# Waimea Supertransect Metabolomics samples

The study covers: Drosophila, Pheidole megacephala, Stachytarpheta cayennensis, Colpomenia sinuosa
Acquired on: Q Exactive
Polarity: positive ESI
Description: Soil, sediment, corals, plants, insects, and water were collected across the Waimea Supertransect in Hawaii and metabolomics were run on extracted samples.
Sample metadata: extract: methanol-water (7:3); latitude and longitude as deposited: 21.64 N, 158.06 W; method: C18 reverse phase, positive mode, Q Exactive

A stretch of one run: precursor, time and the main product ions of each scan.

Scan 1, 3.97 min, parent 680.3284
main peaks	237.1274	255.1373	265.1230	525.2515	567.2563	585.2705
other peaks	209.1328	247.1124	263.1080	297.1492	299.1436	307.1339	317.1535	325.1441	343.1549	377.1770	447.2148	507.2376

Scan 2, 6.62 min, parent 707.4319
main peaks	621.3950	707.4317
other peaks	91.9528	96.0187	230.2500	258.7641	303.0757	382.8716	449.3212	524.8442	535.3597	537.5095	565.4824

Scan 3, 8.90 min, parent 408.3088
main peaks	81.0192	94.0269	178.1206	221.1752	250.1780	266.1729
other peaks	95.0349	108.0426	122.0580	136.0737	137.0815	150.0890	164.1047	192.1361	206.1521	236.1623	248.1621	406.2940

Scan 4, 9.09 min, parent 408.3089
main peaks	81.0192	94.0270	150.0893	178.1197	206.1521	221.1757	250.1781
other peaks	88.0079	94.0323	104.9740	108.0428	136.0737	164.1052	192.1359	220.1685	236.1615	248.1618	266.1733

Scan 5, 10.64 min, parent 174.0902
main peaks	92.0375	133.0637	174.0903
other peaks	93.0449	94.0528	106.0531	107.0482	111.0555	132.0559	134.0713	136.0510	147.0678	147.0793	150.0658	159.0667

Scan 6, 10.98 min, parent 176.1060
main peaks	134.0715	135.0793	176.1061
other peaks	82.0532	93.0453	94.0532	95.0610	108.0687	120.0560	136.0746	153.0898	161.0823

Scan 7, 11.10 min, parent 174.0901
main peaks	92.0375	133.0636	174.0902
other peaks	93.0453	94.0532	96.0324	106.0530	107.0482	111.0556	121.0638	132.0558	134.0715	147.0668	147.0792	150.0661	159.0670

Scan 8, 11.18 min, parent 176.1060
main peaks	134.0715	135.0793	176.1061
other peaks	82.0532	93.0454	94.0531	95.0609	108.0687	120.0560	136.0745	153.0898	161.0825

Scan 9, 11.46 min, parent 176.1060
main peaks	82.0532	134.0715	135.0793	176.1061
other peaks	93.0453	94.0532	95.0610	108.0688	120.0559	136.0746	149.0818	153.0899	161.0823

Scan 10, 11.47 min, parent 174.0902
main peaks	92.0375	133.0637	174.0902
other peaks	93.0451	94.0532	96.0325	106.0530	107.0483	110.0480	111.0557	132.0560	134.0715	147.0667	147.0792	150.0664	159.0663

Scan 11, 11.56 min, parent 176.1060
main peaks	134.0715	135.0793	176.1061
other peaks	82.0533	93.0453	94.0532	95.0610	108.0687	136.0745	149.0825	153.0900	161.0823

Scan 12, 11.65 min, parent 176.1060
main peaks	134.0715	135.0793	176.1060
other peaks	82.0532	93.0453	94.0531	95.0609	108.0687	120.0558	136.0744	149.0824	153.0898	161.0824

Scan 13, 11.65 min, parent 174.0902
main peaks	92.0375	133.0637	174.0902
other peaks	94.0532	96.0324	106.0530	107.0486	111.0557	132.0558	134.0713	147.0668	147.0792	159.0668

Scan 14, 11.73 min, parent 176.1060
main peaks	134.0715	135.0793	176.1061
other peaks	82.0532	93.0453	94.0532	95.0609	108.0687	120.0560	136.0745	149.0824	153.0897	161.0824

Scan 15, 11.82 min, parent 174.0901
main peaks	92.0375	133.0636	174.0902
other peaks	94.0533	96.0324	106.0531	107.0484	110.0479	111.0557	120.0561	132.0558	134.0714	147.0666	147.0791	159.0668

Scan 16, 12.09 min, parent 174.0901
main peaks	92.0375	133.0637	174.0902
other peaks	106.0530	107.0482	111.0557	132.0559	134.0717	147.0669	147.0794	159.0670

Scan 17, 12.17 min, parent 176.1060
main peaks	134.0715	135.0793	176.1061
other peaks	82.0532	93.0453	94.0532	95.0610	108.0686	136.0745	153.0897	161.0824

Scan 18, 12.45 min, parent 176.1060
main peaks	134.0715	135.0793	176.1058
other peaks	82.0532	93.0454	94.0531	95.0609	108.0688	136.0746	153.0897	161.0823

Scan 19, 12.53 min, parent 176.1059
main peaks	134.0715	135.0793	176.1060
other peaks	82.0532	93.0453	94.0531	95.0609	108.0687	120.0559	136.0746	153.0899	161.0826

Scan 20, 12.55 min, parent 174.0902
main peaks	92.0375	133.0637	174.0902
other peaks	106.0531	107.0482	111.0557	132.0558	134.0714	147.0668	147.0792

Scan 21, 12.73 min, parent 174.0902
main peaks	92.0375	133.0637	174.0902
other peaks	93.0452	106.0530	107.0484	111.0556	132.0559	134.0714	147.0669	147.0793

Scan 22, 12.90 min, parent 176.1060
main peaks	134.0715	135.0793	176.1057
other peaks	82.0532	93.0453	94.0531	95.0609	108.0687	120.0560	136.0746	153.0898	161.0820

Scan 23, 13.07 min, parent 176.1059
main peaks	134.0715	135.0793	176.1060
other peaks	82.0532	93.0453	94.0531	95.0609	108.0687	120.0560	136.0746	153.0898	161.0823

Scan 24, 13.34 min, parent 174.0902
main peaks	92.0375	133.0638	174.0903
other peaks	93.0454	96.0325	106.0528	107.0483	111.0556	132.0562	134.0715	147.0668	147.0792	159.0668

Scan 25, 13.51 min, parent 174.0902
main peaks	92.0375	133.0637	174.0902
other peaks	93.0452	94.0532	96.0323	106.0531	107.0481	110.0479	111.0556	121.0637	132.0556	134.0713	147.0669	147.0791	159.0666

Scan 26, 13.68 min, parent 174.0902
main peaks	92.0375	133.0637	174.0903
other peaks	94.0530	106.0531	107.0482	111.0557	120.0560	132.0558	134.0715	147.0668	147.0792	159.0666

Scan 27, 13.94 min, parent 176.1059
main peaks	134.0715	135.0793	176.1059
other peaks	82.0532	93.0453	94.0531	95.0609	108.0687	120.0559	136.0745	153.0898	161.0826
